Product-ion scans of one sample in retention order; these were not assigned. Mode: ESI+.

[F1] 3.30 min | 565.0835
#M/Z	height (%)
565.0848	10
505.2159	1
371.0538	100
353.0472	2
329.0120	13
310.9923	5
294.9977	1
268.9507	4
195.0358	26
116.9689	2

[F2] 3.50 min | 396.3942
#M/Z	height (%)
396.3950	39
379.2119	42
351.2349	5
261.1484	11
249.0742	10
149.0227	74
113.1328	5
101.0598	20
71.0872	4
59.0628	100

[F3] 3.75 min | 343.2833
#M/Z	height (%)
325.2456	11
282.9763	18
240.2317	100
238.9957	13
231.1576	12
163.0766	31
119.0333	11
105.0333	10
101.0254	20
59.0626	16

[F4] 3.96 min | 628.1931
#M/Z	height (%)
628.1933	58
445.1190	26
429.0876	15
371.1012	100
355.0702	86
341.0183	17
297.0821	8
281.0508	18
266.9988	15
223.0633	23

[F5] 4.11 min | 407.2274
#M/Z	height (%)
390.3100	11
390.2846	39
372.2765	14
354.2622	31
295.1058	35
222.8782	19
195.0340	17
182.9786	100
164.9677	70
136.9715	86

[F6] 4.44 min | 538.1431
#M/Z	height (%)
538.1436	25
521.1174	38
503.1078	8
299.0612	26
297.0830	9
281.0507	77
225.0423	13
223.0630	100
209.0110	3
207.0317	39

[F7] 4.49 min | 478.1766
#M/Z	height (%)
478.1767	22
371.1000	100
355.0694	68
299.0624	7
297.0820	28
281.0507	61
266.9987	21
223.0632	23
221.0837	18
207.0316	16

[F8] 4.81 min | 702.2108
#M/Z	height (%)
702.2132	100
667.1746	14
445.1198	41
429.0883	43
371.1014	64
355.0701	64
341.0178	27
281.0502	17
266.9996	10
223.0629	15

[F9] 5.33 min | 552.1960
#M/Z	height (%)
552.1960	42
445.1181	62
429.0866	45
371.1014	26
355.0694	38
341.0184	28
313.1129	18
281.0503	63
223.0628	100
207.0317	42

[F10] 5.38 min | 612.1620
#M/Z	height (%)
612.1632	72
595.1348	27
505.0848	7
373.0804	10
355.0706	95
299.0622	20
297.0824	66
281.0513	100
223.0637	33
207.0312	13

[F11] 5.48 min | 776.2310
#M/Z	height (%)
776.2319	100
741.1885	14
503.1081	13
445.1189	20
429.0893	18
371.1021	36
355.0706	35
341.0186	11
281.0497	15
223.0639	6

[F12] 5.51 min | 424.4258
#M/Z	height (%)
424.4261	66
407.3353	56
407.2376	12
364.1971	23
239.1501	74
149.0223	18
133.0866	21
101.0608	17
89.0613	12
59.0627	100

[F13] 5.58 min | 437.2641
#M/Z	height (%)
437.2642	100
420.3300	9
420.3072	4
403.3015	4
274.9771	11
256.9630	25
195.0374	10
150.0254	4
100.1126	13
59.0632	48

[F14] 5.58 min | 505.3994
#M/Z	height (%)
505.3973	100
444.9803	68
425.3683	20
391.3582	25
195.1332	8
195.0326	31
139.0736	7
133.0943	7
59.0625	65

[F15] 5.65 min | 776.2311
#M/Z	height (%)
776.2338	100
741.1938	17
503.1072	12
445.1205	19
429.0884	18
371.1014	36
355.0709	38
341.0186	12
281.0525	13
223.0638	6

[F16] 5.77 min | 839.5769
#M/Z	height (%)
839.5746	12
822.5476	11
579.5341	100

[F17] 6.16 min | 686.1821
#M/Z	height (%)
686.1832	100
429.0887	12
373.0819	4
371.1021	48
355.0705	70
341.0178	5
297.0824	9
281.0518	21
266.9996	8
223.0632	12

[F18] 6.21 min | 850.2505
#M/Z	height (%)
850.2496	100
815.2115	13
519.1376	4
503.1063	5
445.1197	17
429.0880	14
371.1014	27
355.0699	36
341.0180	9
281.0517	8

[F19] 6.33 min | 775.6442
#M/Z	height (%)
775.6429	12
717.5901	100
184.0734	23

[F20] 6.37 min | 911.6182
#M/Z	height (%)
911.6177	18
717.5896	100
699.5768	1
579.5350	1
184.0731	16

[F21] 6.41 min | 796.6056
#M/Z	height (%)
796.6011	83
793.9658	2
779.5618	16
701.2791	2
580.5376	100
579.5340	94
327.2893	3
263.0565	4
262.0522	8
198.9776	2

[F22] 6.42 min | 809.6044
#M/Z	height (%)
809.5987	100
764.5742	1
764.5396	5
722.4819	10
721.4774	1
579.5306	13
538.4191	1
451.2166	1
340.2774	1
59.0629	6

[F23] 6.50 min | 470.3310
#M/Z	height (%)
470.3346	100
453.4361	8
453.3904	15
453.3051	39
453.2422	6
393.3084	6
291.2184	7
261.1710	6
87.0456	6
59.0542	10

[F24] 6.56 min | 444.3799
#M/Z	height (%)
444.3778	100
427.3789	36
427.3096	60
409.2973	8
399.2507	22
384.2126	9
347.3115	10
315.1792	30
185.1173	15
59.0631	49

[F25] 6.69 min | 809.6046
#M/Z	height (%)
809.6142	2
792.5713	18
764.5250	3
722.4781	11
721.4620	2
579.5344	100
451.1995	1

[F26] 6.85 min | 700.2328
#M/Z	height (%)
700.2344	100
593.1603	26
577.1321	8
445.1212	26
429.0904	17
371.1016	52
355.0700	57
341.0188	16
281.0511	17
266.9999	10

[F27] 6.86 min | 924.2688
#M/Z	height (%)
924.2694	100
889.2230	10
519.1467	3
503.1151	6
445.1185	13
429.0917	19
371.0986	22
355.0699	28
341.0190	7
281.0535	4

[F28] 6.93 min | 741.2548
#M/Z	height (%)
741.2576	100
724.4468	3
682.5466	1
682.4932	3
644.5020	4
489.1880	5
195.0380	11
59.0629	24

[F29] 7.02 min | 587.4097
#M/Z	height (%)
587.4113	100
531.3447	76
513.3339	8
503.3373	5
485.3510	5
475.3232	5
475.2820	6
353.2477	37
297.1838	10
195.0343	11

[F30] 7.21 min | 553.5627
#M/Z	height (%)
535.5278	100
517.5180	19
505.5166	6
283.2841	11
282.2802	10
270.2803	2
265.2734	73
264.2700	70
253.2725	7
252.2696	7

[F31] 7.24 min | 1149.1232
#M/Z	height (%)
1149.1201	15
1104.0581	17
597.5920	19
552.5369	82
534.5248	100
516.5189	3
282.2761	1
264.2699	4

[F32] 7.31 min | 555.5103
#M/Z	height (%)
555.5060	59
537.5311	100
519.5182	10
497.3853	11
267.2754	8
266.2722	27
265.2718	29
264.2650	9
253.2660	7
59.0628	27

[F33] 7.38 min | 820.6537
#M/Z	height (%)
820.6531	15
762.5998	100
184.0734	12

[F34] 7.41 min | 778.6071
#M/Z	height (%)
778.6064	100
743.6254	4
720.5536	30
579.5336	52
432.0816	2
373.1021	3
359.0713	2
357.0692	3
267.0007	2
59.0630	2

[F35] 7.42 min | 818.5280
#M/Z	height (%)
818.5240	39
776.5131	8
758.4995	100
715.4562	18
579.5374	4
506.2585	2
488.2437	3
463.2128	2
445.2016	6
59.0637	2

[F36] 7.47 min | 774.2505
#M/Z	height (%)
774.2531	100
763.6031	25
762.5989	23
445.1196	26
429.0888	16
371.1020	44
355.0709	39
341.0180	11
281.0519	10
184.0734	8

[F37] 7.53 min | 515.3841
#M/Z	height (%)
515.3861	100
498.4590	15
480.4839	3
454.9781	6
352.8740	1
312.2670	1
237.0837	2
195.0364	3
143.0154	2
59.0628	12

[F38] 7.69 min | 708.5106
#M/Z	height (%)
708.5121	100
663.4539	76
607.3917	39
551.3292	28
495.2656	20
439.2032	4
383.1409	1

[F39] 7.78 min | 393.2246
#M/Z	height (%)
376.2592	83
358.2260	24
340.2054	11
332.9579	100
322.2053	12
310.9774	35
274.9407	11
195.0361	23
150.0268	21
149.0229	51

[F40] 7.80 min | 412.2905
#M/Z	height (%)
412.2896	100
395.2626	54
352.0402	10
310.9774	19
293.0039	15
274.9402	8
232.9845	17
218.0210	10
217.0185	9
87.0464	10

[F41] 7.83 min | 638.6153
#M/Z	height (%)
638.6101	100
620.6377	2
620.6110	2
620.5856	8
603.5317	18
365.2443	3
341.2955	2
311.2922	9
283.2643	10
59.0636	4

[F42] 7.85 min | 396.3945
#M/Z	height (%)
396.3938	37
379.2862	11
379.2398	10
379.2129	39
351.2389	7
261.1487	14
217.1430	8
149.0235	82
101.0602	36
59.0628	100

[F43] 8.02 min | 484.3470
#M/Z	height (%)
484.3501	100
467.4435	5
467.3206	37
422.1823	5
275.1872	4
275.1437	3
217.1460	4
175.1325	3
101.0596	25
87.0460	4

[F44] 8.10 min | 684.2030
#M/Z	height (%)
684.2020	100
429.0889	47
400.9829	4
359.0279	3
355.0702	20
341.0181	28
281.0514	5
266.9988	3
221.0838	8
207.0323	3

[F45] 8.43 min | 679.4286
#M/Z	height (%)
679.4296	96
662.5250	2
662.3742	1
623.3704	40
581.5342	3
567.3040	44
511.2424	100
455.1802	17
399.1166	6
343.0530	1

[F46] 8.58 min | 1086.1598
#M/Z	height (%)
1086.1577	100
1069.1302	38
1053.1011	52
965.0302	35
891.0085	6
876.9617	11
802.9422	6
788.8865	4
742.9749	5
668.9535	3

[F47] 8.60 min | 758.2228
#M/Z	height (%)
758.2193	100
503.1078	36
429.0889	26
415.0371	16
355.0703	15
341.0187	20
299.0624	5
281.0517	40
221.0848	9
147.0659	4

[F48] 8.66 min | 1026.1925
#M/Z	height (%)
1026.1907	100
1009.1641	10
993.1329	33
905.0591	33
831.0455	5
816.9916	13
742.9736	6
728.9227	5
683.0093	3
608.9875	3

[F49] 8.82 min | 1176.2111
#M/Z	height (%)
1176.2073	100
1159.1803	17
1141.1729	6
1069.1317	71
1053.1007	67
1039.0524	3
965.0294	31
891.0102	6
876.9593	8
742.9730	3

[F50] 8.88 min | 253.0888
#M/Z	height (%)
253.0898	11
195.0362	100
152.9894	3
134.9784	6
116.9681	80
114.9522	2
88.9370	3
59.0630	49

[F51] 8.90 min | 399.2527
#M/Z	height (%)
399.2491	100
381.3141	21
338.9578	53
299.1638	24
296.2908	8
256.9655	9
217.0147	8
199.0729	19
173.0929	7
59.0623	8

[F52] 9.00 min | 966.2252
#M/Z	height (%)
966.2267	100
949.2001	23
933.1682	36
845.0963	22
771.0747	8
757.0249	14
683.0095	7
668.9567	7
594.9377	5
221.0840	7

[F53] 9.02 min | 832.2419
#M/Z	height (%)
832.2388	100
577.1263	5
503.1081	10
429.0895	10
415.0375	7
355.0707	49
341.0183	6
281.0517	16
266.9997	2
221.0847	9

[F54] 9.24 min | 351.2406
#M/Z	height (%)
351.2418	33
334.2218	100
316.2106	38
298.1979	49
293.0150	11
292.9146	42
280.1901	24
250.9817	14
232.9816	13
195.0392	12

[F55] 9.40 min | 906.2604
#M/Z	height (%)
906.2591	100
889.2338	3
503.1087	4
429.0901	43
415.0381	3
355.0714	30
341.0193	10
295.1041	3
281.0521	9
221.0851	8

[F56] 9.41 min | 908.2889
#M/Z	height (%)
891.2323	20
431.0883	95
430.0907	63
429.0899	100
357.0689	51
356.0709	41
355.0712	83
341.0190	28
281.0518	27
221.0847	29

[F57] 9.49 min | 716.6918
#M/Z	height (%)
716.6924	100
699.6020	3
699.5282	1
699.4993	2
627.2734	1
609.2576	3
542.8402	1
522.4952	1
356.9785	1
59.0633	17

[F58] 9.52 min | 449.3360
#M/Z	height (%)
449.3331	87
388.9605	8
278.9748	3
232.9866	3
217.0194	5
195.0371	16
149.0209	4
60.0609	3
59.0838	12
59.0617	100

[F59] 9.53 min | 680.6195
#M/Z	height (%)
680.6212	100
663.6157	1
663.4557	42
662.6725	3
607.3917	11
551.3282	10
495.2692	8
439.2045	2
312.3285	1

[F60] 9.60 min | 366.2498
#M/Z	height (%)
366.2491	100
349.3095	19
349.2875	13
349.2264	27
348.2226	24
306.0032	17
279.0981	15
264.9499	37
195.0370	16
101.0604	62

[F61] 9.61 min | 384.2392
#M/Z	height (%)
384.2357	100
367.2688	22
366.2177	2
309.2094	3
282.9170	1
251.1807	1
175.1357	2
175.1260	1
117.0918	3
59.0525	2

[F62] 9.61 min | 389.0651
#M/Z	height (%)
389.0654	8
371.0553	20
329.0063	1
195.0363	100
152.9894	2
134.9789	4
116.9680	25

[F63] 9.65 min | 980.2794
#M/Z	height (%)
980.2759	100
963.2485	3
503.1078	17
429.0892	21
415.0367	3
355.0706	14
341.0183	6
295.1027	2
281.0515	11
221.0845	5

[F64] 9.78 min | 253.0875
#M/Z	height (%)
253.0899	15
195.0361	100
152.9897	2
134.9807	5
116.9682	63
114.9504	2
92.9350	1
88.9379	2
59.0632	44

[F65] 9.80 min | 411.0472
#M/Z	height (%)
411.0458	23
394.2275	1
217.0179	100
195.0354	11
116.9692	3

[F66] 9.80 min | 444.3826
#M/Z	height (%)
444.3765	93
427.3119	100
399.2488	37
384.2227	32
315.1855	90
233.1896	14
156.9644	14
133.0823	21
121.0637	19
59.0634	72

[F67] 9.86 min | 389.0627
#M/Z	height (%)
389.0653	6
371.0552	19
329.0060	2
195.0365	100
152.9883	2
134.9787	3
116.9681	25

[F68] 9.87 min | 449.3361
#M/Z	height (%)
449.3387	100
290.9823	5
254.0927	6
237.0870	5
197.0474	7
196.0342	3
195.0386	13
116.9708	7
59.0838	4
59.0624	57

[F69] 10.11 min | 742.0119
#M/Z	height (%)
742.0057	100
706.6779	2
659.9290	11
577.8511	25
576.8461	1

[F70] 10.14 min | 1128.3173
#M/Z	height (%)
1128.3137	100
1111.2904	6
577.1260	2
503.1078	8
429.0893	20
355.0707	17
341.0186	3
295.1037	3
281.0513	6
221.0844	5

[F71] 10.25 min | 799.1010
#M/Z	height (%)
799.1113	9
605.0753	27
587.0643	3
587.0419	2
539.4917	3
538.4861	4
525.4785	4
524.4738	3
411.0429	100
217.0173	41

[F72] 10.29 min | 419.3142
#M/Z	height (%)
419.3188	100
298.9012	16
293.1759	22
275.1646	29
195.0346	16
167.0358	10
149.0220	90
127.1488	16
85.1039	14
71.0884	18

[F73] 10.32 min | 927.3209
#M/Z	height (%)
927.3168	100
823.2316	2
747.0701	2
580.5201	3
579.5479	5
579.5262	7
467.3684	4
438.3755	2
341.3047	1
59.0623	7

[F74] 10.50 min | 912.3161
#M/Z	height (%)
912.3146	100
909.3735	1
613.8890	4
612.8850	11
611.8788	18
610.8734	26
609.8674	35
608.8615	39
607.8541	33
606.8459	3

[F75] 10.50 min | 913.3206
#M/Z	height (%)
913.3185	100
910.3829	1
614.8937	1
613.8912	8
612.8863	19
611.8792	32
610.8732	46
609.8674	54
608.8604	48
607.8536	5

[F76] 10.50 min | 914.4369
#M/Z	height (%)
911.3883	2
614.8924	3
613.8923	23
612.8857	53
611.8788	84
610.8727	100
609.8661	95
608.8595	11
607.8798	1

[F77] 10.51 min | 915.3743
#M/Z	height (%)
912.3848	4
614.8932	6
613.8917	39
612.8842	76
611.8782	100
610.8718	97
609.8666	17

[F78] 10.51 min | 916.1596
#M/Z	height (%)
913.3987	3
614.8954	9
613.8909	58
612.8837	92
611.8770	100
610.8732	22
609.9151	1
609.8690	2

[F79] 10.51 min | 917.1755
#M/Z	height (%)
914.3895	4
615.8972	1
614.8965	17
613.8901	78
612.8839	100
611.8803	26
610.8965	4

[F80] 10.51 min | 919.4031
#M/Z	height (%)
916.3939	4
615.9017	17
614.8936	100
613.8898	80
612.8867	12

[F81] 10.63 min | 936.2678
#M/Z	height (%)
933.2824	10
901.7534	6
679.6721	14
631.9258	100
630.9283	80
629.9164	45
615.9011	61
614.8851	48
613.8926	72
612.8871	16

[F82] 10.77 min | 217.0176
#M/Z	height (%)
217.0187	100
175.9852	12
173.0816	12
157.9729	3
155.0701	11
133.9759	4
115.9641	3
111.0442	5
98.9752	2
83.0504	2

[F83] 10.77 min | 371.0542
#M/Z	height (%)
371.0540	100
354.2279	10
329.0104	15
310.9999	13
310.9731	20
268.9568	8
268.2590	10
195.0350	58
116.9695	35
59.0624	17

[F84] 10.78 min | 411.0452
#M/Z	height (%)
411.0482	24
293.0017	2
235.0278	2
217.1011	2
217.0176	100
195.0352	12
116.9675	2

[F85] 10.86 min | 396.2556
#M/Z	height (%)
396.2588	100
379.2347	38
379.1978	9
351.2386	11
325.2233	13
261.1466	9
249.0753	8
149.0238	31
101.0604	39
59.0630	62

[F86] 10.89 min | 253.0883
#M/Z	height (%)
253.0923	12
195.0371	100
152.9891	3
134.9800	6
116.9684	68
114.9511	2
88.9375	2
59.0635	44

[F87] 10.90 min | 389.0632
#M/Z	height (%)
389.0663	6
371.0547	17
329.0073	2
195.0360	100
152.9876	2
134.9782	4
116.9683	26

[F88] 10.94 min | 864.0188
#M/Z	height (%)
591.5273	51
578.5438	75
576.5015	100
563.4985	37
537.4543	24

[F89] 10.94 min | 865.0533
#M/Z	height (%)
846.9655	19
593.5405	35
591.5526	23
591.5294	100
579.5402	58
579.5239	28
577.5206	31
565.5415	30
565.5068	50
563.5075	25

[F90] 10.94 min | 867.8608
#M/Z	height (%)
865.0338	5
582.4833	4
582.3021	6
582.1157	8
581.9071	4
581.5395	3
580.5359	100
579.5320	85
578.6779	5
253.2531	6

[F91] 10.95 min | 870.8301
#M/Z	height (%)
870.8292	100
583.5461	34
582.5437	55
581.5408	41
580.5367	17
579.5313	4
254.2567	1
253.2538	1

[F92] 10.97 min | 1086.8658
#M/Z	height (%)
1086.8713	27
872.7730	2
871.7788	4
866.8307	5
866.7939	2
579.5264	4
238.0864	19
237.0826	100
195.0358	14
116.9676	2

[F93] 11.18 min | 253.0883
#M/Z	height (%)
253.0879	14
195.0364	100
193.0001	1
152.9899	2
134.9780	4
116.9682	58
114.9515	2
88.9375	2
59.0631	40

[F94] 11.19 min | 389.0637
#M/Z	height (%)
389.0645	8
371.0537	18
329.0074	1
195.0360	100
152.9878	1
134.9775	4
116.9678	26

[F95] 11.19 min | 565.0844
#M/Z	height (%)
565.0833	8
371.0543	100
353.0476	3
329.0056	12
310.9942	5
268.9569	3
195.0361	25
116.9686	3

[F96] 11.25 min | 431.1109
#M/Z	height (%)
431.1121	10
237.0827	100
195.0356	62
152.9894	1
134.9781	3
116.9680	13

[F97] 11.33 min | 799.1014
#M/Z	height (%)
799.1041	21
781.0831	1
605.0755	35
587.0636	5
411.0468	100
393.0382	2
217.0183	47

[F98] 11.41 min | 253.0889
#M/Z	height (%)
253.0894	12
195.0361	100
152.9895	2
134.9784	5
116.9684	68
114.9520	2
88.9372	2
59.0631	43

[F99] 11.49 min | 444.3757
#M/Z	height (%)
444.3747	100
427.3792	23
427.3085	93
384.2193	12
315.1799	49
250.1779	15
233.1910	13
185.1136	9
121.0655	9
59.0629	51

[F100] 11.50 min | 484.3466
#M/Z	height (%)
484.3479	100
467.3174	34
467.2846	4
448.1527	6
424.1611	5
423.9575	5
422.1771	4
217.1430	6
175.1344	4
101.0604	18

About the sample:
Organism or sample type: Homo sapiens
Method: positive mode
Material: lipid standards
Run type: standard
Study: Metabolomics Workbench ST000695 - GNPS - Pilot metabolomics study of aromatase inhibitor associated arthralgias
